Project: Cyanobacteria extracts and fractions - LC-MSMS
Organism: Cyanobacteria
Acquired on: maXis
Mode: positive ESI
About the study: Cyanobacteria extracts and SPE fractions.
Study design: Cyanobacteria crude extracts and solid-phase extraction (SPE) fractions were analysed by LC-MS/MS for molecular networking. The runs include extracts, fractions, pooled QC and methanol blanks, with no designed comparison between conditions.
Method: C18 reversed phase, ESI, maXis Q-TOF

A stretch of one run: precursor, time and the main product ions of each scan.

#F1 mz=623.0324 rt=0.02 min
623.032=1.000 / 540.004=0.765 / 477.985=0.273 / 558.015=0.245 / 475.990=0.167 / 393.963=0.144 / 455.984=0.130 / 415.966=0.106 / 413.971=0.100 / 541.008=0.086
331.943=0.078 / 457.979=0.053 / 351.951=0.050

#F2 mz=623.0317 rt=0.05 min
623.031=1.000 / 540.004=0.755 / 477.985=0.275 / 558.014=0.234 / 475.989=0.162 / 393.963=0.145 / 455.983=0.143 / 415.966=0.099 / 413.971=0.098 / 541.006=0.086
331.944=0.082 / 351.952=0.051 / 289.928=0.047 / 353.946=0.041 / 457.976=0.041 / 478.984=0.035

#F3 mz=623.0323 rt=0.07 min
623.032=1.000 / 540.004=0.779 / 477.985=0.289 / 558.015=0.253 / 393.963=0.173 / 475.989=0.156 / 455.983=0.127 / 413.971=0.102 / 415.966=0.101 / 541.005=0.092
331.943=0.089 / 351.950=0.066 / 457.979=0.048 / 289.930=0.047 / 269.923=0.040 / 478.988=0.037

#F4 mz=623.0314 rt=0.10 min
623.031=1.000 / 540.004=0.854 / 477.985=0.327 / 558.014=0.260 / 475.988=0.168 / 393.962=0.163 / 455.982=0.143 / 415.965=0.106 / 413.972=0.102 / 331.943=0.084
541.007=0.082 / 351.950=0.062 / 457.979=0.055 / 289.930=0.042 / 478.984=0.037

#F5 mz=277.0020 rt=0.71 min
277.001=1.000 / 275.004=0.987 / 259.979=0.695 / 261.977=0.653 / 196.079=0.245 / 195.071=0.163 / 181.055=0.103 / 260.982=0.094 / 262.981=0.081 / 118.896=0.066
228.073=0.060 / 197.084=0.040

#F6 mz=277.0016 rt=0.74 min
277.002=1.000 / 275.004=0.958 / 259.978=0.712 / 261.976=0.563 / 196.079=0.244 / 195.072=0.152 / 181.055=0.089 / 118.895=0.079 / 260.983=0.069 / 228.072=0.064
262.979=0.049 / 197.085=0.038 / 117.889=0.037 / 135.900=0.035 / 136.908=0.030

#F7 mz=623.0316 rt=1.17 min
623.031=1.000 / 540.003=0.868 / 477.985=0.330 / 558.013=0.250 / 475.987=0.195 / 455.982=0.142 / 393.964=0.140 / 331.942=0.125 / 415.966=0.115 / 413.970=0.103
541.008=0.072 / 353.948=0.058 / 351.947=0.054 / 457.977=0.047 / 478.988=0.046 / 289.931=0.040 / 395.960=0.038 / 292.912=0.038

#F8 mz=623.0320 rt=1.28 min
540.004=1.000 / 623.033=0.990 / 558.015=0.294 / 475.990=0.284 / 477.984=0.278 / 393.963=0.205 / 455.982=0.189 / 541.004=0.115 / 415.965=0.111 / 413.970=0.109
351.950=0.104 / 331.944=0.104 / 289.930=0.055 / 329.947=0.051 / 291.924=0.048 / 478.984=0.046 / 457.977=0.045 / 125.964=0.041

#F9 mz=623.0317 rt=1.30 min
623.032=1.000 / 540.004=0.910 / 477.985=0.314 / 558.016=0.281 / 393.964=0.197 / 455.985=0.161 / 475.988=0.161 / 351.951=0.094 / 415.967=0.094 / 541.008=0.093
413.970=0.079 / 331.943=0.073 / 289.928=0.062 / 329.948=0.054

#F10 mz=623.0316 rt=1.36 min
623.031=1.000 / 540.005=0.855 / 477.986=0.316 / 558.014=0.272 / 475.989=0.187 / 393.962=0.173 / 455.981=0.154 / 413.971=0.138 / 331.942=0.107 / 415.966=0.097
541.009=0.092 / 457.977=0.076 / 351.949=0.071 / 289.933=0.070 / 269.921=0.048 / 478.982=0.043 / 333.934=0.040 / 353.945=0.037 / 559.020=0.037

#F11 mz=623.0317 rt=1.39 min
623.032=1.000 / 540.003=0.894 / 477.985=0.307 / 558.017=0.259 / 393.964=0.183 / 475.990=0.152 / 331.944=0.138 / 455.984=0.132 / 413.970=0.124 / 541.006=0.107
415.967=0.100 / 351.949=0.070 / 289.930=0.053 / 457.979=0.053 / 353.946=0.044 / 478.987=0.044

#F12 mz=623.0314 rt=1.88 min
623.031=1.000 / 540.004=0.834 / 477.984=0.306 / 558.014=0.240 / 475.989=0.181 / 393.962=0.176 / 455.983=0.150 / 413.970=0.114 / 541.006=0.110 / 415.966=0.102
331.942=0.077 / 289.930=0.060 / 351.950=0.055 / 353.945=0.046 / 457.977=0.045 / 395.957=0.039

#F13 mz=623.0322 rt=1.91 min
623.031=1.000 / 540.003=0.849 / 477.985=0.319 / 558.013=0.279 / 475.990=0.196 / 393.964=0.146 / 455.983=0.145 / 413.969=0.132 / 331.944=0.094 / 415.966=0.092
541.005=0.073 / 289.930=0.069 / 457.978=0.051 / 351.949=0.049 / 329.948=0.040 / 269.922=0.040 / 478.986=0.039 / 559.019=0.039

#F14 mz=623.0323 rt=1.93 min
623.031=1.000 / 540.004=0.777 / 477.985=0.274 / 558.014=0.260 / 393.963=0.162 / 455.982=0.141 / 475.990=0.131 / 413.970=0.104 / 415.966=0.101 / 541.010=0.079
331.944=0.078 / 351.951=0.070 / 333.940=0.047 / 289.931=0.046 / 457.982=0.043 / 353.945=0.040 / 478.986=0.039

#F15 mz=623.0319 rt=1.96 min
623.032=1.000 / 540.004=0.751 / 477.985=0.290 / 558.012=0.255 / 475.989=0.168 / 393.963=0.155 / 455.983=0.131 / 415.966=0.103 / 413.971=0.085 / 541.009=0.083
331.942=0.077 / 351.951=0.072 / 457.976=0.051 / 353.944=0.047 / 289.928=0.037

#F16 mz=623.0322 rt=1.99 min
623.032=1.000 / 540.003=0.696 / 477.985=0.267 / 558.014=0.207 / 393.964=0.157 / 475.988=0.143 / 455.982=0.130 / 413.969=0.105 / 415.966=0.085 / 541.006=0.082
331.945=0.068 / 351.949=0.046 / 289.930=0.045 / 457.981=0.039 / 353.945=0.036

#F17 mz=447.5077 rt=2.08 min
136.947=1.000 / 154.961=0.521 / 172.972=0.216 / 369.993=0.189 / 378.999=0.169 / 368.994=0.133 / 138.942=0.114 / 317.985=0.103 / 359.988=0.101 / 232.912=0.083
358.990=0.079 / 338.987=0.078 / 348.988=0.076

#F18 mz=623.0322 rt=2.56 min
623.032=1.000 / 540.004=0.868 / 477.986=0.305 / 558.015=0.277 / 393.961=0.176 / 475.992=0.156 / 455.984=0.138 / 415.966=0.105 / 331.942=0.090 / 413.969=0.089
351.949=0.082 / 541.008=0.065 / 457.974=0.051 / 352.935=0.044 / 290.916=0.039

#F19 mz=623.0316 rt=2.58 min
623.032=1.000 / 540.004=0.874 / 477.985=0.319 / 558.015=0.284 / 393.962=0.208 / 475.990=0.176 / 455.984=0.155 / 415.966=0.142 / 331.941=0.094 / 541.010=0.083
413.971=0.074 / 289.930=0.061 / 351.952=0.060 / 290.911=0.043 / 349.954=0.040 / 457.977=0.039 / 478.977=0.038 / 269.922=0.035 / 559.018=0.035

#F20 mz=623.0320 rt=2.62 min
623.032=1.000 / 540.004=0.779 / 477.985=0.281 / 558.015=0.244 / 475.988=0.145 / 455.982=0.135 / 393.962=0.132 / 541.007=0.103 / 415.966=0.103 / 413.969=0.101
331.943=0.073 / 351.952=0.060 / 289.931=0.043 / 353.944=0.040 / 395.956=0.039

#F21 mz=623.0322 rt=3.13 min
623.031=1.000 / 540.004=0.872 / 477.987=0.311 / 558.015=0.304 / 393.962=0.189 / 455.980=0.179 / 475.988=0.151 / 541.007=0.125 / 415.967=0.117 / 413.970=0.109
331.943=0.099 / 289.931=0.068 / 351.949=0.065 / 457.977=0.051 / 329.947=0.044 / 559.014=0.041

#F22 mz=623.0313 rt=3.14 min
623.031=1.000 / 540.004=0.860 / 558.016=0.256 / 477.984=0.234 / 475.990=0.183 / 393.963=0.161 / 455.983=0.126 / 415.966=0.120 / 413.970=0.114 / 541.005=0.086
331.943=0.069 / 351.950=0.067 / 478.977=0.046 / 457.976=0.038 / 353.947=0.036 / 289.930=0.036

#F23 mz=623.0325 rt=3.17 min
623.032=1.000 / 540.004=0.745 / 477.985=0.261 / 558.014=0.250 / 475.991=0.176 / 455.983=0.141 / 393.964=0.139 / 415.967=0.101 / 413.971=0.098 / 541.006=0.084
331.942=0.062 / 351.949=0.054 / 353.944=0.053 / 289.931=0.049 / 291.926=0.046 / 311.937=0.043 / 457.981=0.041 / 371.962=0.040

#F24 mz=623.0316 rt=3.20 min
623.032=1.000 / 540.003=0.804 / 477.985=0.253 / 558.013=0.242 / 393.964=0.175 / 475.990=0.167 / 455.980=0.140 / 541.005=0.090 / 413.970=0.083 / 415.963=0.080
331.944=0.077 / 351.950=0.049 / 353.947=0.043 / 289.931=0.042 / 457.980=0.040 / 290.913=0.039

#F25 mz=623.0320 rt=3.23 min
623.032=1.000 / 540.002=0.844 / 477.986=0.288 / 558.015=0.265 / 475.989=0.195 / 393.964=0.180 / 455.981=0.172 / 413.971=0.156 / 331.942=0.101 / 541.008=0.098
415.966=0.098 / 351.951=0.060 / 289.928=0.055 / 457.975=0.047 / 287.938=0.046 / 269.923=0.046 / 245.920=0.042

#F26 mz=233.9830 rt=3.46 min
87.988=1.000 / 154.917=0.721 / 172.929=0.540 / 76.892=0.399 / 190.941=0.340 / 221.894=0.221 / 225.943=0.215 / 170.933=0.208 / 195.931=0.198 / 74.895=0.182
152.918=0.181 / 207.933=0.175 / 176.950=0.159 / 175.957=0.142 / 158.939=0.115 / 177.918=0.109 / 89.984=0.103 / 223.929=0.102 / 222.895=0.096 / 115.973=0.095
72.963=0.088 / 156.913=0.088 / 130.977=0.087 / 223.889=0.086 / 188.945=0.084 / 191.947=0.080 / 202.957=0.076 / 139.890=0.069

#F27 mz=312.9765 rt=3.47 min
154.917=1.000 / 172.930=0.860 / 190.942=0.567 / 170.932=0.230 / 152.920=0.213 / 232.938=0.205 / 250.950=0.195 / 188.945=0.147 / 156.913=0.131 / 174.927=0.114
76.893=0.096 / 192.940=0.085 / 87.987=0.071 / 158.910=0.045 / 234.935=0.037 / 208.955=0.035 / 252.950=0.034 / 205.919=0.032

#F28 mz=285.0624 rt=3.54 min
285.062=1.000 / 242.041=0.522 / 270.038=0.392 / 243.045=0.064 / 271.042=0.043 / 133.037=0.025 / 152.993=0.025

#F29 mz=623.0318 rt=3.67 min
623.032=1.000 / 540.005=0.763 / 477.986=0.253 / 558.016=0.247 / 475.989=0.177 / 393.963=0.145 / 455.981=0.109 / 413.972=0.103 / 541.007=0.088 / 331.944=0.084
415.965=0.082 / 351.951=0.069 / 289.928=0.057 / 478.984=0.043 / 457.978=0.037 / 269.922=0.036

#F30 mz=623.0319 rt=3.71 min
623.032=1.000 / 540.004=0.773 / 477.984=0.295 / 558.015=0.257 / 475.990=0.168 / 393.963=0.164 / 455.983=0.116 / 413.971=0.089 / 415.965=0.088 / 541.004=0.084
331.943=0.076 / 351.950=0.059 / 289.931=0.047 / 478.979=0.040 / 269.921=0.038 / 457.977=0.038

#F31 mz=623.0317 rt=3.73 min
623.032=1.000 / 540.004=0.893 / 477.985=0.307 / 558.016=0.269 / 393.962=0.184 / 475.990=0.153 / 455.982=0.144 / 413.971=0.125 / 415.966=0.124 / 331.942=0.104
541.008=0.094 / 351.951=0.073 / 457.982=0.053 / 291.924=0.044 / 289.931=0.043 / 478.978=0.038

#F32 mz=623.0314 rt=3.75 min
623.031=1.000 / 540.004=0.809 / 477.985=0.294 / 558.015=0.267 / 475.990=0.173 / 393.962=0.167 / 455.983=0.158 / 415.966=0.111 / 413.969=0.107 / 331.943=0.091
541.006=0.082 / 351.949=0.075 / 457.981=0.049 / 289.931=0.039 / 353.947=0.038 / 333.939=0.036

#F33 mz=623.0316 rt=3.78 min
623.032=1.000 / 540.004=0.744 / 477.985=0.282 / 558.015=0.231 / 475.989=0.169 / 393.963=0.153 / 455.983=0.132 / 415.968=0.106 / 413.971=0.087 / 541.007=0.084
331.942=0.079 / 351.949=0.060 / 289.929=0.059 / 457.979=0.050 / 478.980=0.042

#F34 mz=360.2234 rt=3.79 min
237.109=1.000 / 315.162=0.277 / 238.115=0.159 / 105.039=0.120 / 209.113=0.087 / 181.080=0.061 / 159.055=0.052 / 316.167=0.048 / 167.062=0.034

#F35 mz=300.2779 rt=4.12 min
220.987=1.000 / 160.978=0.897 / 162.949=0.572 / 180.962=0.369 / 84.925=0.324 / 142.966=0.282 / 164.983=0.245 / 205.962=0.228 / 144.963=0.125 / 236.966=0.117
238.962=0.109 / 152.965=0.101 / 146.969=0.086 / 134.953=0.077 / 168.942=0.073 / 220.946=0.072 / 101.918=0.071 / 224.990=0.070 / 222.983=0.069 / 192.939=0.069
223.932=0.069 / 136.988=0.068 / 198.980=0.067 / 95.055=0.063 / 163.964=0.061 / 219.959=0.060 / 109.071=0.056 / 111.050=0.056

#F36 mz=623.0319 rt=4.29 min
623.032=1.000 / 540.003=0.841 / 477.986=0.319 / 558.016=0.279 / 475.989=0.196 / 393.963=0.167 / 455.982=0.158 / 413.969=0.125 / 331.942=0.106 / 415.966=0.103
541.006=0.094 / 289.930=0.065 / 351.949=0.064 / 457.978=0.058 / 287.934=0.043 / 291.924=0.041 / 333.939=0.041 / 269.921=0.037 / 353.946=0.037

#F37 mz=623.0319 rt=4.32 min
623.032=1.000 / 540.004=0.789 / 477.986=0.258 / 558.017=0.243 / 455.983=0.143 / 393.962=0.142 / 475.990=0.141 / 415.966=0.100 / 541.008=0.097 / 331.944=0.091
413.970=0.082 / 351.952=0.066 / 457.979=0.049 / 289.928=0.043 / 353.947=0.037

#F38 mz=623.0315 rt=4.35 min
623.032=1.000 / 540.004=0.755 / 477.986=0.274 / 558.015=0.254 / 475.989=0.168 / 455.980=0.148 / 393.963=0.145 / 413.972=0.097 / 541.008=0.089 / 331.943=0.089
415.966=0.088 / 351.950=0.054 / 457.980=0.053 / 353.946=0.037 / 287.935=0.037 / 559.016=0.035

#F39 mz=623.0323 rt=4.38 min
623.032=1.000 / 540.003=0.849 / 477.986=0.301 / 558.013=0.264 / 393.963=0.180 / 475.990=0.178 / 455.982=0.165 / 413.971=0.124 / 415.965=0.102 / 541.004=0.096
331.943=0.087 / 289.931=0.052 / 351.951=0.049 / 395.958=0.048 / 457.980=0.044 / 353.945=0.041

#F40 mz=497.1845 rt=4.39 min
335.137=1.000 / 497.185=0.545 / 437.163=0.199 / 336.141=0.165 / 438.166=0.066 / 333.122=0.066 / 457.171=0.053 / 266.076=0.049 / 173.086=0.044 / 411.096=0.043
315.126=0.040

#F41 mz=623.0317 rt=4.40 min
623.032=1.000 / 540.004=0.855 / 477.986=0.313 / 558.015=0.286 / 475.990=0.196 / 393.964=0.187 / 455.981=0.157 / 415.965=0.143 / 413.970=0.139 / 541.007=0.102
331.943=0.100 / 351.951=0.060 / 289.931=0.048 / 457.978=0.044 / 353.951=0.041

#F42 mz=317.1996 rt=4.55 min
162.950=1.000 / 180.962=0.787 / 84.925=0.351 / 198.974=0.211 / 240.970=0.089 / 102.939=0.035 / 163.952=0.035

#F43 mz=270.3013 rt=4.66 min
270.301=1.000 / 186.200=0.324 / 187.204=0.045 / 170.934=0.033 / 152.920=0.027 / 184.183=0.017 / 98.954=0.010

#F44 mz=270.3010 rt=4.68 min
270.301=1.000 / 186.201=0.297 / 102.097=0.051 / 152.920=0.046 / 184.185=0.042 / 187.204=0.037 / 170.933=0.032 / 84.925=0.020 / 188.945=0.016 / 220.988=0.014
162.950=0.010 / 137.895=0.010 / 74.895=0.009 / 185.188=0.009

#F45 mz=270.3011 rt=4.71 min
270.302=1.000 / 186.200=0.351 / 152.919=0.117 / 74.893=0.039 / 170.933=0.033 / 187.201=0.031 / 102.095=0.030 / 84.927=0.029 / 136.948=0.022 / 188.944=0.020
134.952=0.018 / 100.076=0.018 / 78.987=0.017 / 162.946=0.017 / 226.234=0.015 / 184.192=0.013

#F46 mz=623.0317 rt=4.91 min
623.032=1.000 / 540.003=0.835 / 477.985=0.303 / 558.015=0.271 / 393.963=0.194 / 475.988=0.182 / 455.983=0.159 / 413.971=0.129 / 331.942=0.110 / 415.965=0.100
541.005=0.081 / 351.952=0.069 / 457.978=0.059 / 289.930=0.056 / 287.934=0.044 / 395.959=0.040 / 353.948=0.039 / 373.955=0.038 / 559.015=0.035

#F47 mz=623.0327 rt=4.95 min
623.032=1.000 / 540.004=0.881 / 477.985=0.297 / 558.015=0.253 / 393.963=0.199 / 475.990=0.176 / 455.982=0.170 / 541.005=0.111 / 415.965=0.111 / 413.970=0.109
331.943=0.081 / 351.952=0.075 / 289.930=0.053 / 457.979=0.046 / 395.960=0.038

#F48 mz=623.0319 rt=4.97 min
623.031=1.000 / 540.004=0.802 / 477.985=0.304 / 558.016=0.242 / 393.963=0.176 / 475.989=0.169 / 455.982=0.153 / 413.972=0.108 / 415.966=0.106 / 331.942=0.086
541.006=0.080 / 351.950=0.071 / 395.958=0.047 / 457.978=0.042 / 289.931=0.041 / 353.947=0.036

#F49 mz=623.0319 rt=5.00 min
623.032=1.000 / 540.004=0.813 / 477.984=0.321 / 558.017=0.270 / 475.990=0.173 / 393.962=0.169 / 455.982=0.132 / 415.964=0.108 / 541.006=0.103 / 413.971=0.087
331.943=0.080 / 351.951=0.058 / 289.930=0.048 / 353.946=0.044 / 457.980=0.044 / 478.983=0.039

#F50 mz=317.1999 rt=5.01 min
162.950=1.000 / 180.962=0.735 / 84.926=0.307 / 198.974=0.189 / 155.036=0.082 / 240.971=0.073 / 134.953=0.042 / 127.026=0.037 / 102.940=0.031

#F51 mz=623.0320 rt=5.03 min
623.032=1.000 / 540.004=0.829 / 477.984=0.306 / 558.015=0.242 / 475.988=0.157 / 393.962=0.153 / 455.983=0.127 / 415.966=0.111 / 541.006=0.101 / 413.972=0.092
331.942=0.080 / 351.950=0.054 / 289.931=0.038 / 353.945=0.037 / 457.978=0.035 / 559.021=0.035
